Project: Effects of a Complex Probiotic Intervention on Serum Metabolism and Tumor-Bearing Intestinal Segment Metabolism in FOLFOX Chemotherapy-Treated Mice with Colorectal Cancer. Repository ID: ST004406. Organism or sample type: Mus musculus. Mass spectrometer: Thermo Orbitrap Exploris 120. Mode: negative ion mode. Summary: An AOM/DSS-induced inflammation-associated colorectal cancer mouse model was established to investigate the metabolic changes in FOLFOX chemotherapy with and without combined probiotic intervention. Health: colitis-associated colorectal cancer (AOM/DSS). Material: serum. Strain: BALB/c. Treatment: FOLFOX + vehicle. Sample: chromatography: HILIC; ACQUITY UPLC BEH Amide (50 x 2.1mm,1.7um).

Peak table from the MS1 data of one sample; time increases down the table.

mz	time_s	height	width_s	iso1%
262.092	43	5.7e5	5	-
151.060	43	5.2e5	4	-
100.040	43	5.0e5	4	-
751.439	43	4.7e5	14	46
309.117	43	4.6e5	7	-
366.102	43	3.9e5	4	-
753.453	43	2.4e5	11	-
191.001	43	1.9e5	5	-
379.210	43	1.6e5	3	-
765.454	43	1.5e5	9	-
160.061	43	1.5e5	4	-
323.088	43	1.4e5	3	-
143.034	43	1.4e5	7	-
180.033	44	1.1e6	11	-
91.055	44	7.9e5	5	-
315.082	44	7.8e5	3	-
135.044	44	5.0e5	5	-
140.009	44	4.9e5	5	-
313.091	44	4.6e5	5	-
441.247	44	3.9e5	4	-
778.534	44	3.4e5	6	59
322.113	44	2.1e5	5	-
459.167	44	1.7e5	10	-
325.087	45	1.2e6	5	-
298.068	45	6.4e5	6	-
249.061	45	4.0e5	4	-
300.065	45	2.2e5	4	-
261.052	45	1.7e5	4	-
931.564	45	1.6e5	7	-
860.599	45	1.1e5	6	-
537.287	45	8.7e5	5	34
127.001	45	3.3e5	11	-
467.226	45	2.0e5	5	-
281.138	45	1.9e5	3	-
267.071	45	1.9e5	23	-
93.841	45	1.6e5	9	-
850.597	45	1.3e5	9	-
350.107	46	1.5e6	5	13
483.271	46	6.1e5	19	33
868.563	46	5.7e5	9	59
